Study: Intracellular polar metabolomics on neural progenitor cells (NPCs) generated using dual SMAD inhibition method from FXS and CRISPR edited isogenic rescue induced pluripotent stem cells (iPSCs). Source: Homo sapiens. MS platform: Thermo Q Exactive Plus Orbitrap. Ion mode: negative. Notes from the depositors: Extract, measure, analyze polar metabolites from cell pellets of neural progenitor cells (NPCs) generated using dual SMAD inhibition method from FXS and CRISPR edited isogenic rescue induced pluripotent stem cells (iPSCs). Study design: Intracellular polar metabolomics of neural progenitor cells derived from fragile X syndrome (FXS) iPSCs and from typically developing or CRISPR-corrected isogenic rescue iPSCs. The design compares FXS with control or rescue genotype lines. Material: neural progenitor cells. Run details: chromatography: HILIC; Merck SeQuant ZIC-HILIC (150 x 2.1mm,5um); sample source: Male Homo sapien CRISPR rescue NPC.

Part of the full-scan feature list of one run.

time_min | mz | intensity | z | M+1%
8.63 | 76.969 | 7.2e6 | - | -
8.63 | 106.040 | 6.4e6 | - | -
8.63 | 104.034 | 6.1e6 | 1 | 3
8.63 | 114.018 | 5.9e6 | - | -
8.63 | 174.032 | 1.6e6 | - | -
8.65 | 102.055 | 1.2e7 | 1 | 6
8.65 | 101.023 | 2.3e6 | - | -
8.65 | 174.047 | 2.0e6 | - | -
8.65 | 174.046 | 1.4e6 | - | -
8.67 | 146.045 | 1.0e8 | 1 | 6
8.67 | 128.034 | 3.1e7 | 1 | 6
8.67 | 125.023 | 3.8e6 | - | -
8.67 | 131.034 | 3.5e6 | - | -
8.67 | 214.048 | 2.5e6 | - | -
8.67 | 132.029 | 1.8e6 | - | -
8.67 | 129.031 | 1.1e6 | - | -
8.70 | 174.040 | 3.1e8 | 1 | 7
8.70 | 130.050 | 2.2e7 | 1 | 6
8.70 | 88.039 | 8.4e6 | 1 | 4
8.70 | 114.018 | 6.7e6 | - | -
8.70 | 156.029 | 3.8e6 | 1 | 8
8.70 | 112.039 | 2.6e6 | - | -
8.70 | 175.037 | 1.2e6 | - | -
8.74 | 122.984 | 1.5e6 | - | -
8.77 | 182.058 | 1.2e7 | 1 | 6
8.77 | 174.048 | 1.8e6 | - | -
8.79 | 96.968 | 1.9e7 | - | -
8.79 | 78.958 | 1.2e7 | - | -
8.79 | 244.059 | 6.5e6 | 1 | 7
8.79 | 107.035 | 5.2e6 | - | -
8.79 | 89.023 | 3.4e6 | - | -
8.79 | 168.042 | 1.5e6 | - | -
8.79 | 95.960 | 1.4e6 | - | -
8.79 | 83.024 | 1.3e6 | - | -
8.79 | 75.007 | 1.1e6 | - | -
8.79 | 280.036 | 1.0e6 | 1 | 6
8.79 | 152.011 | 1.0e6 | - | -
8.88 | 132.029 | 3.2e7 | 1 | 4
8.88 | 107.035 | 4.1e6 | - | -
8.88 | 145.051 | 1.5e6 | - | -
8.91 | 194.012 | 2.8e6 | 1 | 5
8.96 | 101.023 | 2.8e6 | - | -
8.98 | 172.957 | 1.6e6 | - | -
9.00 | 75.007 | 1.1e6 | - | -
9.03 | 113.023 | 2.1e6 | - | -
9.03 | 85.028 | 1.3e6 | - | -
9.03 | 426.022 | 3.7e6 | 1 | 11
9.05 | 147.029 | 1.3e7 | 1 | 5
9.05 | 87.007 | 5.1e6 | - | -
9.05 | 175.024 | 3.3e6 | 1 | 7
9.05 | 135.029 | 2.5e6 | 1 | 5
9.07 | 210.028 | 1.1e6 | - | -
9.10 | 117.018 | 3.8e6 | - | -
9.10 | 112.050 | 2.8e6 | - | -
9.10 | 302.534 | 1.2e6 | 2 | 19
9.10 | 606.075 | 2.6e7 | 1 | 20
9.12 | 94.979 | 1.7e7 | - | -
9.12 | 246.968 | 2.5e6 | - | -
9.15 | 168.990 | 5.8e6 | 1 | 3
9.15 | 202.071 | 2.4e6 | 1 | 10
9.15 | 85.028 | 1.7e6 | 1 | 5
9.15 | 361.018 | 4.0e6 | 1 | 11
9.15 | 338.989 | 2.9e6 | 1 | 7
9.15 | 379.028 | 1.7e6 | 1 | 10
9.15 | 398.956 | 1.4e6 | 1 | 9
9.17 | 129.018 | 6.9e6 | 1 | 6
9.17 | 209.030 | 2.0e6 | 1 | 7
9.17 | 111.007 | 1.5e6 | - | -
9.17 | 278.034 | 1.9e6 | 1 | 11
9.19 | 106.040 | 1.2e7 | 1 | 6
9.19 | 107.035 | 7.9e6 | - | -
9.19 | 191.019 | 7.8e6 | 1 | 7
9.19 | 101.023 | 7.6e6 | - | -
9.19 | 109.039 | 3.6e6 | - | -
9.19 | 145.051 | 3.3e6 | - | -
9.19 | 132.056 | 3.0e6 | - | -
9.19 | 83.024 | 2.4e6 | - | -
9.19 | 122.035 | 1.7e6 | - | -
9.19 | 121.051 | 1.6e6 | - | -
9.19 | 91.029 | 1.4e6 | - | -
9.19 | 136.050 | 1.4e6 | - | -
9.19 | 92.024 | 1.4e6 | - | -
9.19 | 148.051 | 1.4e6 | - | -
9.19 | 163.061 | 1.4e6 | - | -
9.19 | 134.035 | 1.3e6 | - | -
9.19 | 157.051 | 1.2e6 | - | -
9.19 | 82.028 | 1.2e6 | - | -
9.19 | 118.040 | 1.1e6 | - | -
9.19 | 171.067 | 1.1e6 | - | -
9.22 | 99.007 | 1.2e6 | - | -
9.26 | 101.023 | 1.5e7 | 1 | 5
9.29 | 111.008 | 1.4e6 | - | -
9.29 | 75.007 | 1.2e6 | - | -
9.31 | 145.013 | 2.3e7 | 1 | 6
9.31 | 78.958 | 5.8e6 | - | -
9.38 | 75.007 | 1.3e6 | - | -
9.41 | 94.979 | 1.4e7 | - | -
9.41 | 135.029 | 3.9e6 | - | -
9.41 | 261.029 | 1.3e6 | 1 | 5
9.41 | 281.031 | 1.3e6 | 1 | 6
9.41 | 229.012 | 1.9e6 | 1 | 6
9.43 | 140.011 | 3.1e7 | 1 | 2
9.45 | 78.958 | 7.0e7 | - | -
9.45 | 96.968 | 5.3e7 | - | -
9.45 | 115.002 | 2.7e6 | - | -
9.48 | 237.988 | 4.0e6 | 1 | 2
9.50 | 106.040 | 5.2e6 | - | -
9.50 | 125.023 | 4.2e6 | - | -
9.53 | 131.034 | 3.2e6 | - | -
9.53 | 174.946 | 2.4e6 | - | -
9.53 | 101.023 | 2.4e6 | - | -
9.53 | 134.016 | 2.3e6 | - | -
9.53 | 292.924 | 1.9e6 | - | -
9.55 | 96.968 | 1.1e8 | 1 | 0
9.55 | 194.946 | 3.0e7 | - | -
9.55 | 176.935 | 3.0e7 | - | -
9.55 | 161.045 | 1.4e7 | - | -
9.55 | 89.023 | 4.3e6 | - | -
9.55 | 158.924 | 2.9e6 | - | -
9.55 | 76.969 | 2.5e6 | - | -
9.55 | 117.018 | 1.7e6 | - | -
9.55 | 334.880 | 1.3e6 | - | -
9.57 | 125.023 | 4.3e6 | - | -
9.57 | 414.846 | 2.8e6 | 1 | 5
9.57 | 259.022 | 1.8e6 | 1 | 7
9.57 | 85.028 | 1.2e6 | 1 | 6
9.57 | 135.944 | 1.2e6 | - | -
9.60 | 131.034 | 3.4e6 | - | -
9.60 | 210.007 | 2.2e6 | - | -
9.60 | 87.007 | 1.2e6 | - | -
9.62 | 133.013 | 1.3e8 | - | -
9.62 | 78.958 | 5.7e7 | - | -
9.62 | 115.002 | 1.7e7 | 1 | 4
9.62 | 113.023 | 2.8e6 | - | -
9.62 | 71.012 | 1.9e6 | - | -
9.62 | 135.017 | 1.4e6 | - | -
9.63 | 221.060 | 2.6e6 | 1 | 8
9.64 | 145.051 | 1.9e6 | - | -
9.64 | 91.029 | 1.1e6 | - | -
9.67 | 168.990 | 1.4e6 | - | -
9.67 | 460.053 | 2.2e6 | - | -
9.69 | 179.055 | 3.4e6 | 1 | 6
9.72 | 480.982 | 1.3e6 | 1 | 12
9.72 | 97.028 | 1.1e6 | - | -
9.74 | 106.040 | 9.1e6 | 1 | 5
9.74 | 125.023 | 5.5e6 | - | -
9.74 | 107.035 | 5.2e6 | 1 | 4
9.74 | 101.023 | 3.0e6 | - | -
9.74 | 109.039 | 2.4e6 | - | -
9.74 | 145.051 | 2.0e6 | - | -
9.74 | 83.024 | 1.8e6 | - | -
9.74 | 85.028 | 1.4e6 | - | -
9.74 | 122.035 | 1.2e6 | - | -
9.74 | 445.053 | 2.1e6 | 1 | 12
9.76 | 131.034 | 3.3e6 | - | -
9.76 | 113.023 | 2.9e6 | - | -
9.76 | 117.018 | 2.1e6 | - | -
9.79 | 96.968 | 3.8e7 | - | -
9.79 | 78.958 | 2.2e7 | - | -
9.81 | 75.007 | 1.2e6 | - | -
9.82 | 254.913 | 2.0e6 | - | -
9.83 | 106.040 | 7.7e6 | - | -
9.83 | 236.902 | 1.2e6 | - | -
9.86 | 78.958 | 1.5e7 | - | -
9.88 | 207.014 | 2.7e6 | 1 | 7
9.88 | 75.007 | 1.5e6 | - | -
9.91 | 135.029 | 2.0e7 | 1 | 4
9.91 | 117.018 | 1.7e6 | - | -
9.95 | 134.046 | 4.7e7 | - | -
9.95 | 565.048 | 3.0e7 | 1 | 18
9.95 | 94.979 | 1.0e7 | - | -
9.95 | 78.958 | 9.4e6 | - | -
9.95 | 131.034 | 3.1e6 | - | -
9.95 | 75.007 | 1.4e6 | - | -
9.95 | 85.028 | 1.1e6 | - | -
9.96 | 545.969 | 2.1e6 | 1 | 23
9.96 | 516.973 | 1.0e6 | 2 | 39
9.98 | 505.989 | 2.7e7 | 1 | 12
9.98 | 527.958 | 1.1e7 | 1 | 26
9.98 | 263.475 | 3.9e6 | 2 | 22
9.98 | 89.023 | 2.9e6 | - | -
9.98 | 76.969 | 2.6e6 | - | -
9.98 | 426.023 | 1.4e6 | 1 | 14
9.98 | 625.935 | 1.3e6 | 1 | 24
10.00 | 402.995 | 3.8e6 | 1 | 10
10.02 | 134.046 | 4.6e7 | - | -
10.05 | 161.045 | 1.3e7 | - | -
10.07 | 106.040 | 4.9e6 | - | -
10.10 | 132.029 | 2.4e6 | 1 | 4
10.10 | 175.035 | 2.0e6 | 1 | 6
10.12 | 94.979 | 1.0e7 | - | -
10.14 | 106.040 | 6.1e6 | - | -
10.17 | 75.007 | 1.2e6 | - | -
10.17 | 259.022 | 1.2e6 | - | -
10.21 | 101.023 | 2.1e6 | - | -
10.24 | 285.073 | 3.0e7 | 1 | 11
10.24 | 401.060 | 5.0e6 | 1 | 12
10.24 | 489.077 | 4.5e6 | 1 | 15
10.24 | 107.035 | 4.4e6 | 1 | 5
10.24 | 184.985 | 3.8e6 | 1 | 4
